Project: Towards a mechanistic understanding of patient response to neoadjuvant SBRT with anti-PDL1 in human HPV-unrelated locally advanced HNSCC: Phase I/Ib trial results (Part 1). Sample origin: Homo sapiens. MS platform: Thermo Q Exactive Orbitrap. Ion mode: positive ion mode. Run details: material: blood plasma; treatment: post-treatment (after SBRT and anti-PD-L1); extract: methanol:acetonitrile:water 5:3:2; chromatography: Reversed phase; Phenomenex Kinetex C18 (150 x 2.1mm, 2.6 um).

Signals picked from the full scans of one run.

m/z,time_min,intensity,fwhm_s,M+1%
210.089,1.69,3.2e4,3,-
520.138,1.69,3.0e4,2,-
81.521,1.70,2.7e5,62,-
296.105,1.70,2.5e5,12,-
166.026,1.70,2.4e5,8,-
143.082,1.70,2.3e5,9,-
147.076,1.70,2.3e5,14,-
232.154,1.70,2.1e5,3,13
344.014,1.70,1.9e5,16,-
158.037,1.70,1.8e5,8,-
191.103,1.70,1.8e5,14,-
342.014,1.70,1.7e5,17,-
302.020,1.70,1.5e5,17,-
182.081,1.70,1.3e5,4,-
639.103,1.70,1.1e5,10,31
369.025,1.70,1.1e5,8,-
264.180,1.70,1.1e5,7,-
120.081,1.70,8.6e4,2,-
930.189,1.70,8.3e4,7,-
293.232,1.70,7.9e4,9,-
703.213,1.70,6.6e4,10,-
103.059,1.70,6.5e4,14,-
373.016,1.70,6.3e4,7,-
280.162,1.70,6.2e4,15,-
363.035,1.70,6.2e4,18,-
156.065,1.70,5.5e4,64,-
631.193,1.70,5.2e4,29,-
168.123,1.70,5.0e4,7,-
208.133,1.70,4.5e4,1,-
510.186,1.70,4.2e4,3,-
354.012,1.70,4.2e4,9,-
104.031,1.70,3.9e4,5,-
180.065,1.70,3.7e4,15,-
150.077,1.70,3.3e4,6,-
137.071,1.70,2.9e4,4,-
157.061,1.70,2.7e4,3,-
138.066,1.70,4.3e4,5,-
124.040,1.71,2.8e5,2,-
240.180,1.71,1.1e5,3,-
166.086,1.71,1.8e5,3,-
247.129,1.71,9.7e4,3,-
192.138,1.71,5.7e4,2,-
217.104,1.71,5.6e4,2,-
412.196,1.72,2.6e5,1,-
583.207,1.72,1.1e5,10,-
168.065,1.72,7.4e4,6,-
124.051,1.72,5.9e4,16,-
95.061,1.72,5.4e4,5,-
112.018,1.72,4.8e4,2,-
120.066,1.72,3.2e4,3,-
130.065,1.72,2.9e5,2,-
151.097,1.72,2.9e5,65,-
206.095,1.72,2.7e5,1,-
161.064,1.72,2.6e5,12,-
155.107,1.72,2.4e5,2,-
170.060,1.72,2.4e5,1,-
227.079,1.72,2.4e5,1,-
237.096,1.72,2.4e5,13,-
550.099,1.72,2.3e5,1,-
117.058,1.72,2.1e5,1,-
126.091,1.72,1.9e5,3,-
556.173,1.72,1.7e5,57,31
143.073,1.72,1.7e5,1,-
95.086,1.72,1.7e5,2,-
109.102,1.72,1.7e5,6,-
656.225,1.72,1.5e5,2,40
235.038,1.72,1.4e5,2,-
124.087,1.72,1.4e5,9,-
276.180,1.72,1.4e5,1,-
73.533,1.72,1.3e5,2,-
150.128,1.72,1.1e5,1,-
136.112,1.72,1.1e5,2,-
702.213,1.72,1.1e5,57,-
170.118,1.72,1.0e5,2,-
131.053,1.72,1.0e5,14,-
145.097,1.72,9.9e4,11,-
128.107,1.72,9.2e4,8,-
89.060,1.72,9.0e4,22,-
125.082,1.72,8.9e4,8,-
249.054,1.72,8.4e4,2,-
351.013,1.72,7.3e4,8,-
100.051,1.72,7.2e4,5,-
236.149,1.72,7.0e4,15,-
167.999,1.72,6.8e4,9,-
224.128,1.72,6.5e4,13,-
99.081,1.72,6.3e4,4,-
481.157,1.72,6.2e4,5,-
281.051,1.72,6.1e4,3,-
730.243,1.72,5.9e4,3,-
199.169,1.72,5.6e4,7,-
704.211,1.72,5.2e4,14,-
81.071,1.72,4.7e4,63,-
338.016,1.72,4.4e4,5,-
88.113,1.72,4.2e4,7,-
100.040,1.73,8.1e4,66,-
169.086,1.73,6.7e4,65,-
211.133,1.73,2.8e4,3,-
69.046,1.74,1.6e5,8,-
169.122,1.74,6.3e4,6,-
585.188,1.74,2.3e5,6,32
